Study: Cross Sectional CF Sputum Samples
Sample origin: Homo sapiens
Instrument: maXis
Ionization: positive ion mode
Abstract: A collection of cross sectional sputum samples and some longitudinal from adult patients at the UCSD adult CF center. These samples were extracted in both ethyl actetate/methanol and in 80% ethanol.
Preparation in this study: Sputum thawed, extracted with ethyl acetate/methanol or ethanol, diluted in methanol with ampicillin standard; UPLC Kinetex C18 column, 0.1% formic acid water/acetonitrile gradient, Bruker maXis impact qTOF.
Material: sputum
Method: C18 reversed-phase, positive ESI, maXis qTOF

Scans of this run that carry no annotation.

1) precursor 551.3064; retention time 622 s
over 15%: m/z 80.9500 142.9346 147.0167 158.9667 221.1497 229.9565 233.0234 255.2380 255.2824 268.2884 282.2812 284.3093 313.2817 327.2494 329.2465 338.3452 371.1144 371.1489 493.3633 534.5684 548.3898 548.6179

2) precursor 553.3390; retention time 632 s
over 15%: m/z 282.2818 464.5247 497.2831 498.2692 550.6285 551.6303
up to 15%: m/z 82.9475 123.1151 133.0894 142.9460 147.0143 162.0645 210.0618 226.2578 230.0048 256.8986 299.1216 302.9293 341.1877 341.9592 492.5464 536.5681

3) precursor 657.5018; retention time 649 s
over 15%: m/z 184.0713 206.8899 216.9266 226.9485 657.5031
up to 15%: m/z 82.9456 86.1035 104.0092 131.0878 134.9994 177.1183 222.0758 231.0639 237.1102 242.8519 282.3015 307.0114 327.7690 340.3286 526.2219 635.4636 654.3435

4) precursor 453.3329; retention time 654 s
over 15%: m/z 187.0356 188.0405 205.0502
up to 15%: m/z 88.0738 104.0074 105.8481 116.1131 162.9998 167.9864 172.2071 195.9756 200.1946 210.0620 228.2342 251.0381 254.0519 257.1059 315.1814 331.1469 431.4411 433.2185 438.2144

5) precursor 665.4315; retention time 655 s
over 15%: m/z 167.0415 168.0401 226.9547 349.2315 355.2836 521.3763 522.3816
up to 15%: m/z 100.0857 115.0062 134.9997 205.0815 270.0074 283.2715 295.3212 311.2980 312.2941 323.1399 326.7735 350.2285 350.2620 390.2581 437.0500

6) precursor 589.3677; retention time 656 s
over 15%: m/z 355.2815 377.2606 521.3775 587.5439
up to 15%: m/z 109.1083 136.0040 153.0527 168.9849 187.0329 196.8950 224.1309 226.9503 256.1092 291.1478 308.2951 327.2567 349.2351 492.1189 522.3799 523.3761 577.7899 587.4026

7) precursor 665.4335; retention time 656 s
over 15%: m/z 151.0134 167.0424 355.2847 377.2642 378.3221 521.3821 522.3827 523.3854
up to 15%: m/z 86.1092 108.0044 117.0898 135.0079 153.0159 226.9561 256.2619 269.2500 356.2829 378.2773 439.0761 521.4749 593.3513 662.5090

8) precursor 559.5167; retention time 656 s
over 15%: m/z 90.9797 559.5185
up to 15%: m/z 53.9696 95.0825 127.1107 135.0043 158.9580 162.9972 184.8859 210.9907 216.9604 223.0133 226.9551 230.9798 247.0946 254.8795 310.3089 325.1333 349.2321 426.3362 521.3776 521.4547

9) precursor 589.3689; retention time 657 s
over 15%: m/z 327.2503 355.2859 377.2695 521.3794 587.5469
up to 15%: m/z 137.0586 182.8939 184.8942 216.9256 226.9572 250.8493 308.2884 310.3756 314.0849 321.2061 349.2350 353.3494 354.3665 383.4591 411.3614 444.1479 522.3873

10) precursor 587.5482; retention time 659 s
over 15%: m/z 80.9501 90.9805 158.9644 216.9179 304.2611 355.2873 521.3790 585.5292 587.5469
up to 15%: m/z 104.1027 164.1490 172.9932 206.9018 233.0145 245.1237 299.3007 308.8155 345.1909 372.2531 400.7302 468.1333 513.5726

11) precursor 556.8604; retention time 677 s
over 15%: m/z 90.9816 123.0424 147.0193 158.0209 162.9998 175.0097 203.0596 206.8961 216.9259 218.9215 219.0146 226.9493 236.2330 244.8375 253.9252 254.9018 285.0073 350.1913 353.0466 394.3570 503.4775 553.4483

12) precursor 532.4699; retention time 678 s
over 15%: m/z 90.9775 116.1410 158.9605 162.0457 176.0693 191.0369 200.8759 213.9579 218.9208 226.9881 247.0103 268.3017 274.9228 284.2967 299.0614 302.0963 349.0279 364.1817 405.1716 414.3421 415.9663 532.4750

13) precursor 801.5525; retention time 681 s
over 15%: m/z 363.2486 461.2849 741.5328 801.5500
up to 15%: m/z 84.0869 158.9650 169.0399 175.0340 226.9524 258.0034 263.2408 278.9199 288.9518 315.0344 354.9518 364.2602 383.3125 562.9281 682.5118 742.5223 742.6843 743.5268

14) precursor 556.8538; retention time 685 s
over 15%: m/z 80.9466 89.0635 109.0773 160.0365 206.8963 215.0295 216.9228 233.0239 257.2114 273.0869 279.2478 297.9029 301.2162 313.9125 321.9478 323.1402 352.8976 354.9657 495.5785 496.5614 553.4395 553.5657

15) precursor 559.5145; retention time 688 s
over 15%: m/z 216.9187 254.0422 559.5132
up to 15%: m/z 90.9758 96.9211 104.0093 148.9368 162.0492 175.1095 184.8885 196.8568 197.9954 227.9430 234.0168 262.2463 281.2874 293.9186 321.1380 416.2417 430.2813 513.4236 556.2996

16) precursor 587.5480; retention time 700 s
over 15%: m/z 96.9173 134.0198 135.0014 162.0549 191.0396 195.9699 584.5229 587.5494
up to 15%: m/z 81.0252 90.9777 104.0073 166.0954 210.0532 226.9531 262.9462 309.2697 323.0397 362.1850 362.2418 407.2869 465.1530 513.5859

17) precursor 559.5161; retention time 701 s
over 15%: m/z 158.9657 160.0310 164.1282 515.3073 559.5128
up to 15%: m/z 104.0112 134.9994 153.0180 162.9994 184.9801 202.9459 216.8867 216.9238 227.0265 253.9444 288.9432 301.0255 356.1415 364.9816 373.1886 405.1466 417.2840

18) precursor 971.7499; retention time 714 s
over 15%: m/z 971.7491
up to 15%: m/z 123.1150 163.1417 199.1438 216.9132 233.2206 245.2238 263.2361 280.2246 281.2338 600.5026 613.4763 615.4932 616.4803 617.5123 633.5962 636.5347 799.6459 836.6251 871.9554 896.7463 969.7023

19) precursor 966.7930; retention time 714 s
over 15%: m/z 103.1272 175.1488 259.1752 259.1976 279.2252 294.1468 337.2725 338.2819 353.2628 354.2648 501.3976 517.3811 599.5001 615.5054 616.5021 633.5056 635.5140 713.1301 781.6482 895.7572 913.7433 914.7803

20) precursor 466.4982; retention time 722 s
over 15%: m/z 182.8994 442.5284 466.4956
up to 15%: m/z 80.9448 90.9798 123.0778 134.0218 159.9662 198.8919 206.8963 213.0055 215.1199 235.0706 243.2447 256.2622 267.0661 277.1259 309.2072 311.1819 312.3296 341.1223 362.1704

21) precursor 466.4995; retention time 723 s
over 15%: m/z 88.0982 134.0179 147.0172 200.9637 203.0630 226.0402 242.2478 464.5200 466.4998
up to 15%: m/z 94.0659 100.1098 104.0048 104.9749 135.0010 196.2043 228.1402 228.2243 242.3003 271.2867 279.1918 297.1970 464.2244

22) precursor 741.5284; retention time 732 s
over 15%: m/z 226.9496 363.2470 681.5107 741.5266
up to 15%: m/z 90.9798 104.0075 111.9549 175.0072 288.9442 302.0056 312.0697 315.1853 397.0939 400.9656 401.2881 473.1321 537.5314 538.0453 663.4898 681.8906 682.5140 695.5588

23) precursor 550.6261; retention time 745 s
over 15%: m/z 104.0113 140.9111 216.9215 251.9616 252.9692 254.2576 254.2834 282.3127 481.2603 550.6257
up to 15%: m/z 170.9597 176.0658 218.9187 226.9495 233.0295 269.9582 285.2937 286.0046 298.0362 306.0999 412.9994 513.1758

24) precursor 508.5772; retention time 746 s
over 15%: m/z 103.0887 115.9650 176.0626 184.8874 190.0184 194.0429 204.0602 255.0597 270.3123 303.9987 508.5788
up to 15%: m/z 104.0050 111.0476 134.0149 153.1187 193.0418 198.8630 208.9938 249.9677 273.0825 313.2424 501.3284

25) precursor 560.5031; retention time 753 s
over 15%: m/z 82.9442 90.9762 133.0830 150.9773 158.9629 176.0664 184.8460 208.8959 220.9557 223.9324 226.9545 230.9776 253.9260 262.2514 264.2672 267.0180 287.9792 353.8850 354.8879 381.9279 449.3677 560.5085

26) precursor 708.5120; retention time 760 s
over 15%: m/z 495.2647 496.2647 551.3281 552.3337 607.3907 608.3956 663.4525 664.4550 665.4666
up to 15%: m/z 185.0754 216.9228 218.9155 233.0310 269.0775 352.9014 402.8306 439.1989 553.3224 609.3959 663.5624 666.4601 708.5071

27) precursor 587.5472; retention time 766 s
over 15%: m/z 147.0178 216.9205 226.9537 327.0788 337.1680 587.5490
up to 15%: m/z 130.0613 134.0152 143.0857 158.9643 160.0338 177.0748 178.0204 190.0243 191.0698 256.8286 271.9608 279.8656 313.0145 320.9885 465.1658 584.3114

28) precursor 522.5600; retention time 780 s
over 15%: m/z 135.0010 184.8851 216.9210 242.2819 270.2792 519.3588 520.5817 522.5667
up to 15%: m/z 104.0072 105.0681 135.8322 175.0330 176.0727 196.8612 218.9250 247.0598 265.9068 270.3215 270.9583 271.3249 283.3078 337.1091

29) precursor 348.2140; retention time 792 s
over 15%: m/z 83.0646 148.0853 149.0680 149.0872 175.1253 206.1406 230.1432 231.1230 248.1514 290.1599
up to 15%: m/z 71.9472 84.0447 107.0624 128.1641 135.0737 147.1013 165.1132 176.1187 178.1426 224.0061 246.1520 268.1586

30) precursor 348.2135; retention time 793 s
over 15%: m/z 124.0885 148.0848 165.1184 189.1105 190.1022 206.1391 230.1375 248.1508 264.1273 290.1593
up to 15%: m/z 83.0605 111.1087 153.8160 174.0708 191.0896 231.1208 233.1024 248.1862 250.1003 275.1401 287.0680 291.1626

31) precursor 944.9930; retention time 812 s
over 15%: m/z 125.0415 155.0784 171.1131 186.0716 288.9200 304.9081 317.1889 447.1941 466.1351 540.8191 591.2464 637.7968 639.7109 756.5978 765.3828 773.6136 802.5272 803.5694 828.4752 842.5529 890.1769 944.9932
